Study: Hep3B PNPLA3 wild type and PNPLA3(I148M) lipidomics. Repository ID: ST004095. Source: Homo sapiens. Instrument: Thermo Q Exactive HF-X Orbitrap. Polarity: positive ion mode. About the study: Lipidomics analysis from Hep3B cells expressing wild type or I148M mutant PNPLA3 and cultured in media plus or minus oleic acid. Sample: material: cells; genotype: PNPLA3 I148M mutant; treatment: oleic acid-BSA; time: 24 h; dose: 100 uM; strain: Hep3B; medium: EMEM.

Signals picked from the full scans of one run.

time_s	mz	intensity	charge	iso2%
52	217.1046	1.7e7	1	1
57	273.1670	8.2e6	1	-
67	460.2687	5.5e7	1	5
67	432.2376	2.6e7	1	5
69	459.2484	1.4e7	1	5
70	415.2110	5.1e7	1	5
70	337.1042	8.3e6	1	3
70	437.1929	8.1e6	1	-
78	244.2059	1.4e7	1	-
88	365.1356	9.5e6	1	3
100	279.1588	9.1e6	1	2
121	300.2894	8.7e6	1	2
122	282.2789	9.0e6	1	2
154	496.3393	6.1e7	1	5
163	529.3987	1.4e8	1	5
163	464.3577	1.2e7	1	5
164	528.3926	9.0e6	-	-
165	522.3551	3.2e7	1	6
167	487.3518	1.6e7	1	4
239	524.3707	9.6e7	1	6
243	482.3238	1.1e7	1	4
346	391.2837	1.2e8	1	4
346	413.2656	7.0e7	1	4
346	803.5423	4.7e7	1	15
346	429.2397	3.0e7	1	6
346	454.2922	1.8e7	1	5
346	798.5869	1.1e7	1	15
371	701.6186	2.2e7	1	22
375	681.6500	1.1e7	1	11
391	723.6005	7.9e6	1	-
394	681.6500	1.1e7	-	-
394	745.6561	8.1e6	-	-
429	701.6186	3.0e7	1	-
450	884.5429	8.7e6	1	17
530	778.5377	1.1e7	1	-
536	838.5587	5.2e7	1	15
536	339.2891	2.4e7	1	3
536	385.2733	2.1e7	1	4
536	821.5320	1.4e7	1	14
537	675.5432	1.0e8	1	10
537	697.5249	7.9e6	1	10
552	678.5064	2.1e7	1	10
553	701.5589	1.6e8	1	11
554	723.5407	1.1e7	1	-
565	804.5531	2.8e7	1	13
570	704.5219	7.9e7	1	11
570	754.5374	1.6e7	1	-
583	834.5270	9.7e6	1	20
586	876.5589	1.6e7	1	16
586	599.5028	1.5e7	1	12
586	752.5194	1.5e7	1	-
587	738.5053	8.4e6	1	15
588	711.5404	8.5e6	1	14
590	689.5587	1.3e8	1	-
593	730.5376	2.3e8	1	11
594	902.5746	1.4e8	1	16
594	625.5185	1.1e8	1	11
594	885.5480	4.4e7	1	16
594	907.5300	8.7e6	1	17
603	692.5221	1.5e7	1	11
604	756.5533	8.1e7	1	12
604	810.5274	1.7e7	1	15
610	780.5532	1.9e8	1	-
610	1024.6771	3.0e7	1	23
610	802.5350	1.5e7	1	-
615	828.5506	1.5e7	1	-
616	806.5688	2.0e8	1	16
617	738.5064	3.9e7	1	17
621	768.5534	1.5e7	1	-
622	764.5218	1.3e8	1	13
622	718.5376	5.5e7	1	10
626	685.6237	5.3e7	1	12
626	902.5744	1.3e7	1	-
626	667.6130	1.1e7	1	-
626	625.5186	1.0e7	1	-
627	702.6506	8.7e6	-	-
628	665.6550	1.2e7	1	12
629	795.5728	1.0e7	1	5
629	904.5896	1.6e7	1	14
629	627.5341	1.2e7	1	12
631	744.5533	6.5e7	1	13
632	775.5477	3.1e7	1	12
633	339.2890	1.1e8	1	3
633	792.5744	8.5e7	1	26
634	1478.1148	8.3e6	1	38
634	890.5746	8.1e6	1	16
637	703.5015	9.5e6	1	-
638	1406.1411	2.2e7	1	41
638	703.5180	8.0e6	-	-
639	703.6313	1.5e7	1	-
640	759.5871	2.9e7	1	11
641	703.5742	1.5e9	1	11
641	570.5467	4.4e7	1	10
642	725.5560	6.4e7	1	12
644	685.6238	3.2e7	1	11
644	770.5688	1.6e7	1	14
644	665.6554	8.6e6	1	11
645	828.5503	1.2e7	-	-
645	806.5687	3.0e8	1	-
648	760.6281	8.4e6	1	13
649	738.6462	2.1e8	1	12
650	369.3512	2.0e7	1	-
650	737.6400	9.7e6	-	-
651	728.5196	2.7e7	1	-
652	709.5465	9.1e6	1	-
653	832.5843	3.0e8	1	17
653	854.5664	1.1e7	1	24
654	706.5376	4.8e8	1	11
655	764.5218	2.4e8	1	13
655	729.5900	9.2e7	1	10
655	700.5722	1.4e7	1	11
655	623.5025	1.1e7	1	12
661	1580.0676	2.2e7	1	54
662	790.5374	6.0e8	1	14
662	1522.0833	2.2e7	1	49
662	649.5185	1.9e7	1	-
662	812.5173	8.4e6	1	14
662	928.5904	9.4e6	1	-
664	754.5355	2.2e7	1	-
665	732.6298	1.0e7	-	-
666	804.5500	9.1e6	1	-
668	732.5532	1.4e9	1	12
668	782.5687	7.0e8	1	14
668	1514.1146	1.8e7	1	-
669	1490.1151	2.1e7	1	-
669	1464.0993	2.1e7	1	49
669	690.5066	1.8e7	1	12
671	1540.1300	1.8e7	1	56
671	732.6142	1.1e7	-	-
673	808.5843	7.1e8	1	14
673	1492.1223	9.4e6	1	-
675	603.5340	7.9e7	1	10
675	836.5428	4.5e7	1	18
676	880.5899	7.0e7	1	14
676	863.5630	2.3e7	1	16
676	1566.1461	1.5e7	1	46
676	780.5501	1.1e7	-	-
677	1516.1281	1.6e7	1	46
677	758.4880	8.2e6	1	-
678	740.5217	2.5e8	1	12
678	599.5029	1.3e7	1	-
678	1498.0840	1.1e7	1	48
679	758.5689	1.2e9	1	12
679	705.5898	7.8e7	1	11
680	1506.0506	8.6e6	1	44
681	762.5275	4.7e7	1	11
683	834.5998	2.2e7	1	14
683	904.5902	2.6e8	1	18
683	887.5636	8.1e7	1	17
683	1524.0994	1.8e7	1	48
683	1791.1474	8.2e6	1	62
684	627.5342	2.1e8	1	11
684	625.5185	3.2e7	1	-
684	1653.0946	2.5e7	1	59
685	766.5373	6.9e8	1	14
685	1532.0682	2.0e7	1	48
688	577.5186	3.0e7	1	10
690	788.5432	9.4e7	1	13
690	792.5509	5.7e7	1	16
690	1542.1477	8.1e6	1	56
692	784.5845	7.1e8	1	14
692	716.5219	6.5e7	1	12
693	663.4531	1.7e7	1	12
694	717.5896	3.8e7	1	13
694	680.4796	9.1e6	1	13
695	806.5664	1.7e7	1	-
697	603.5342	4.7e7	1	11
697	775.5475	7.8e6	1	25
697	812.5429	7.4e7	1	15
697	792.5768	2.7e7	1	17
699	742.5377	2.2e8	1	12
699	601.5185	1.3e7	1	-
701	748.5272	2.7e7	1	14
702	796.5841	1.2e7	1	16
703	838.5583	2.1e7	1	16
704	720.5532	1.1e8	1	10
705	774.5429	1.0e7	-	-
706	778.5374	1.2e7	1	-
708	754.5359	8.7e6	1	-
709	753.6127	8.4e8	1	12
709	752.6066	5.4e7	-	-
709	775.5942	2.6e7	1	13
712	747.5722	1.3e8	1	-
715	746.5690	2.9e8	-	-
715	711.5657	2.2e7	1	10
720	810.5997	1.7e8	1	15
720	766.5378	9.8e7	1	-
720	906.6056	2.7e7	1	18
720	629.5496	2.4e7	1	12
720	766.5740	1.4e7	1	-
720	704.5218	1.3e7	1	-
720	889.5790	9.8e6	1	20
721	772.5844	2.3e8	1	14
723	792.5528	2.7e7	1	-
725	768.5525	1.2e8	1	13
725	792.5897	9.5e6	1	-
726	730.5377	4.4e7	1	-
726	796.5842	3.7e7	1	-
726	724.5272	2.7e7	1	12
726	822.5999	7.8e6	1	-
